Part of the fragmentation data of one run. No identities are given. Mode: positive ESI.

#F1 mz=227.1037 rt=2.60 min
227.106 100
183.079 29
205.092 23
191.171 23
111.113 21
167.074 21
151.107 20
204.133 19
153.125 18
209.156 18
180.057 17
225.057 17
127.110 16
199.188 15
125.098 15
221.064 13
209.189 13
163.035 11
167.139 11

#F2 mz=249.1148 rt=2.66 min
249.113 100
207.055 28
187.075 22
189.046 14
233.063 12
231.137 10
188.096 9
204.077 9
162.912 8
181.060 8
133.089 8
207.101 8
245.030 8
170.070 7
213.110 7
222.145 7
233.016 7
203.134 7
241.127 5
229.144 2
227.019 2

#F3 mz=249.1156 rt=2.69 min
249.114 100
157.046 22
233.068 14
189.042 10
175.058 9
227.106 8
216.071 7
174.076 6
183.077 6
205.096 5
159.077 5
207.138 5
233.126 5
203.087 4
231.098 4
161.093 4
133.045 4
145.098 4
199.071 4
178.066 3
168.082 3
236.060 3
123.077 3
155.056 3
193.112 3
169.068 3
170.068 2
193.039 2

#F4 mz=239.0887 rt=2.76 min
239.087 100
120.080 10
192.099 9
163.067 2
143.112 2
99.079 2
188.917 2
177.090 2
193.106 2
166.083 1
216.022 1

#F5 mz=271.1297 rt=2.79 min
271.128 100
233.071 18
249.119 12
251.079 10
189.043 7
205.089 7
263.153 6
183.077 5
123.119 5
159.078 5
107.073 5
161.063 4
219.208 4
207.148 4
205.032 4
232.067 4
186.154 4
196.083 4
218.096 4
229.221 4
211.209 3
227.099 3
207.048 3
250.125 3
157.078 3
252.085 3
206.962 3
243.177 3

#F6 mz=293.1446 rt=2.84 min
293.142 100
271.131 32
274.117 29
233.071 27
194.017 26
207.049 23
202.105 20
188.016 18
183.073 16
277.102 16
177.106 16
225.018 15
186.145 14
246.117 14
268.986 14
252.085 13
115.080 13
127.042 12
237.107 12
189.041 10
275.099 7
270.984 5

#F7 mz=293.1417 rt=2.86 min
293.142 100
233.067 44
251.082 32
207.051 32
177.110 19
277.097 16
139.052 14
199.110 12
249.115 10
271.125 10
195.117 9
94.065 8
133.093 8
228.110 7
160.054 7
270.043 7
122.027 7
251.974 7
274.991 6
265.163 6
229.069 6
260.089 6
205.121 6
246.004 6
132.099 6
276.131 5
278.092 5
189.041 5

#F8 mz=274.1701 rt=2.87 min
177.112 100
133.085 76
89.058 33
178.119 19
134.095 17
221.135 14
220.063 12
232.986 10
87.047 9
91.067 8
123.077 7
257.154 7
121.040 6
265.160 6
127.112 6
227.172 5
107.068 4
203.123 3
175.090 3
203.145 3
254.240 2

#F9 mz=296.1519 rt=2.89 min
133.086 100
89.063 49
133.064 37
177.113 30
139.053 29
90.067 24
155.097 23
277.140 21
238.069 21
177.041 19
253.096 19
254.217 19
279.138 18
225.091 18
124.076 16
233.073 16
131.072 15
208.083 15
134.089 14
265.169 14
216.981 14
243.008 14
171.051 13
286.096 13
259.113 11
237.092 11
261.126 11
278.113 11

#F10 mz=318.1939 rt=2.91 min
133.086 100
177.110 65
89.060 60
239.147 23
159.092 22
263.164 17
179.108 17
283.176 17
301.148 17
307.147 17
179.071 16
300.187 16
122.083 13
261.041 13
266.184 12
311.014 12
219.143 12
292.997 12
202.123 11
149.069 11
243.029 11
134.089 10
175.098 10
271.047 10
273.170 9
316.154 8
159.968 5
301.218 5

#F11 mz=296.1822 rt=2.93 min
133.086 100
89.060 80
177.111 56
195.123 15
139.047 13
239.232 10
179.125 10
221.139 9
239.149 8
155.099 7
146.093 7
134.086 7
265.169 7
115.040 6
234.073 6
239.076 6
139.144 6
237.048 6
202.018 6
243.224 6
132.079 5
223.077 5
279.047 5
88.047 5
283.189 5
129.051 5
255.229 5
92.077 5

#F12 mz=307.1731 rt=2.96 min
133.086 100
89.059 58
177.111 37
283.171 31
188.096 20
139.047 19
291.131 18
289.168 15
249.152 15
305.148 15
134.091 15
195.124 14
221.133 13
210.974 12
224.134 11
166.087 10
249.035 10
199.130 10
210.107 10
284.186 9
242.192 9
90.062 9
199.095 8
265.161 8
152.017 8
273.121 7
144.951 7
151.141 7

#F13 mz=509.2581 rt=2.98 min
509.255 100
181.050 12
267.154 6
463.248 4
343.102 3
507.241 2
204.068 1
464.275 1
242.071 1
295.124 1
265.139 1
138.065 1
259.092 1
326.158 1
149.116 1
148.072 1
351.087 1
435.282 1
461.287 1
277.109 1
216.954 1
351.208 1
241.065 1
507.282 1
344.099 1
358.161 1
474.197 1
488.292 1

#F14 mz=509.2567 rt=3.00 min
509.252 100
267.155 52
507.279 29
233.159 14
181.045 13
178.079 12
279.265 10
259.082 9
199.061 9
236.056 9
267.222 8
301.134 8
219.219 7
151.040 7
262.094 7
428.242 7
301.168 7
343.102 7
296.161 7
311.179 7
461.099 6
325.081 6
273.120 6
360.249 6
335.072 5
357.191 5
434.077 5
233.064 4

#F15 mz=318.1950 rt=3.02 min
133.086 100
89.059 53
177.112 47
221.140 27
283.170 8
134.090 7
178.116 7
87.046 6
239.149 6
124.079 4
135.100 4
311.210 3
265.155 3
107.073 3
164.101 3
80.049 3
146.094 3
309.191 3
222.140 3
195.118 2
155.076 2
236.000 2
151.093 2
115.080 2
213.098 2
175.095 2

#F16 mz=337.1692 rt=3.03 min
337.171 100
133.085 48
177.114 36
89.059 33
251.080 25
277.096 24
329.192 22
166.089 15
87.046 14
315.150 12
217.100 12
234.069 11
301.218 10
316.145 10
231.059 10
240.099 10
240.132 10
145.084 9
197.114 9
283.172 9
155.098 9
335.177 9
125.097 8
247.094 8
284.167 8
284.137 8
313.164 8
263.125 8

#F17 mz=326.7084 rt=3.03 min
133.087 100
177.111 67
89.060 39
103.040 38
221.137 21
309.109 16
195.123 16
191.092 14
325.170 13
265.161 12
310.111 12
95.082 12
309.183 11
147.067 11
311.129 11
167.072 11
134.086 11
166.083 10
131.069 10
139.076 9
265.082 9
169.135 9
235.098 9
285.275 9
238.102 9
318.194 9
144.074 9
235.125 8

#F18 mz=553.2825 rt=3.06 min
553.282 100
551.300 2
550.324 2
507.277 2
460.988 2
375.196 1
545.972 1
309.165 1
118.074 1
167.071 1
195.094 1
133.965 1
171.108 1
481.252 1
550.207 1
177.089 1
238.956 1
282.081 1
545.273 1
247.057 1
551.269 1
266.137 1
388.160 1
505.847 1
245.137 1
487.000 1
221.121 1
311.200 1

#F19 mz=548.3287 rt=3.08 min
548.328 100
531.297 48
177.108 23
133.087 21
546.211 18
397.249 16
250.916 14
376.143 14
155.990 13
533.315 13
137.096 13
112.037 12
235.132 12
385.154 12
90.065 12
133.976 12
87.045 11
155.082 11
289.182 11
205.105 11
310.185 11
311.190 11
206.112 10
283.144 10
265.105 10
288.202 10
195.024 10
277.105 10

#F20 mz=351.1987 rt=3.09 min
89.060 100
177.111 98
133.085 87
283.177 57
221.139 24
239.147 24
265.164 23
90.062 22
293.169 20
232.132 13
117.092 13
217.102 13
279.153 13
129.002 12
219.130 12
176.097 12
202.104 11
199.095 11
272.180 9
309.198 9
163.096 8
303.142 8
103.037 8
255.182 8
195.017 7
253.041 7
324.835 7
349.183 6

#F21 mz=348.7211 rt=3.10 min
133.086 100
177.111 88
103.039 16
207.125 15
284.177 13
121.084 11
89.060 11
163.100 10
318.198 10
131.068 9
340.199 9
175.092 9
162.090 9
173.104 9
136.114 8
199.083 8
265.166 8
347.151 7
176.100 7
327.156 7
155.096 7
327.205 7
283.171 6
331.208 6
113.059 6
235.124 6
166.047 6
157.084 6

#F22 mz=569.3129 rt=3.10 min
567.257 100
569.314 47
301.128 12
267.154 12
81.034 12
511.093 10
356.194 10
177.114 10
415.201 10
285.102 9
538.344 9
545.655 9
449.200 9
211.096 9
261.037 9
366.191 9
428.226 9
394.307 8
495.245 8
426.108 8
567.120 8
478.249 8
237.164 8
451.126 7
543.249 7
237.055 7
373.183 7
435.273 7

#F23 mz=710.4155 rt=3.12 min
710.417 100
395.198 20
133.087 12
177.112 11
223.136 11
81.072 11
193.105 11
121.100 11
181.048 10
694.387 10
692.458 10
221.145 10
177.086 9
183.124 9
425.203 9
175.093 9
389.165 9
366.138 9
191.104 9
387.254 9
245.150 9
624.245 9
639.325 9
708.415 9
207.112 8
236.115 8
593.334 8
102.065 8

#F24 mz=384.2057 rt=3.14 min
384.206 100
133.087 99
89.059 68
177.111 54
265.159 47
221.137 29
87.046 25
382.197 22
166.088 18
178.115 18
233.066 15
219.107 14
245.064 12
235.055 12
165.125 11
199.138 11
327.218 11
144.072 11
224.105 11
287.151 10
354.217 10
193.059 9
211.028 9
264.157 9
364.117 9
373.707 9
331.173 9
238.064 9

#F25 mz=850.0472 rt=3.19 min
807.996 100
850.047 47
809.010 29
847.449 16
675.984 14
93.068 8
320.915 7
563.953 7
848.451 6
694.005 6
805.506 5
101.059 5
319.926 5
365.193 5
226.117 5
543.959 5
395.203 5
677.001 4
243.933 4
351.941 4
379.202 4
471.988 4
195.096 4
529.309 4
193.117 4
223.068 4
303.101 4
808.177 4

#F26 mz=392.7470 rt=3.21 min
133.086 100
177.112 51
89.061 41
117.091 19
131.070 17
178.122 17
147.065 15
391.168 14
103.041 14
327.158 12
203.143 11
385.239 11
103.070 11
191.095 11
130.067 11
134.092 11
309.191 10
166.088 10
196.073 10
121.099 9
149.023 9
163.090 9
195.119 9
207.119 9
271.107 9
107.083 9
175.146 9
206.118 9

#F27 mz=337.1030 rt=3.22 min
337.107 100
335.182 10
185.086 7
242.048 7
135.118 7
84.047 6
236.103 5
335.302 5
299.184 5
163.120 5
177.090 5
206.014 5
312.155 5
335.276 5
275.171 4
198.117 4
319.195 4
134.087 4
241.083 4
131.073 3
333.174 3
299.125 3
261.119 3
303.140 3
311.180 3
329.194 2
249.311 1

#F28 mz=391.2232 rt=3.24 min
133.085 100
103.037 92
131.074 82
177.108 75
103.075 54
228.131 53
175.096 47
149.020 42
167.037 38
197.029 33
104.076 32
199.123 32
333.148 31
87.041 31
150.022 30
199.194 28
89.062 28
333.090 28
161.047 27
121.087 26
322.965 26
273.148 25
337.206 25
250.057 22
391.224 22
325.055 21
204.758 21
219.116 21

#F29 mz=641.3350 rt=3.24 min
641.330 100
165.130 17
154.123 14
254.116 13
313.175 13
97.064 12
95.052 12
337.218 12
529.257 11
213.056 11
155.986 11
145.064 10
237.138 10
393.187 10
349.222 10
361.199 10
245.157 10
399.109 10
411.265 10
165.020 9
213.136 9
360.233 9
621.342 9
212.151 8
275.167 8
536.237 8
105.074 8
600.067 8

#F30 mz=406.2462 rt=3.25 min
133.086 100
89.059 50
177.110 48
221.137 16
90.064 11
371.224 7
284.177 7
309.184 7
155.102 7
239.148 5
134.092 5
175.092 5
146.092 5
283.182 5
265.160 5
111.073 5
205.043 4
178.120 4
353.230 4
243.156 4
371.118 4
327.205 4
147.062 3
222.139 3
130.088 3
171.074 3
117.093 3
403.716 3

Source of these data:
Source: Homo sapiens
MS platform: maXis
Preparation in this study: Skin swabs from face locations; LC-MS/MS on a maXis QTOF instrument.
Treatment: Colgate facial cleanser
Material: facial skin swab
Time: day 14, 88 hours after use
Study: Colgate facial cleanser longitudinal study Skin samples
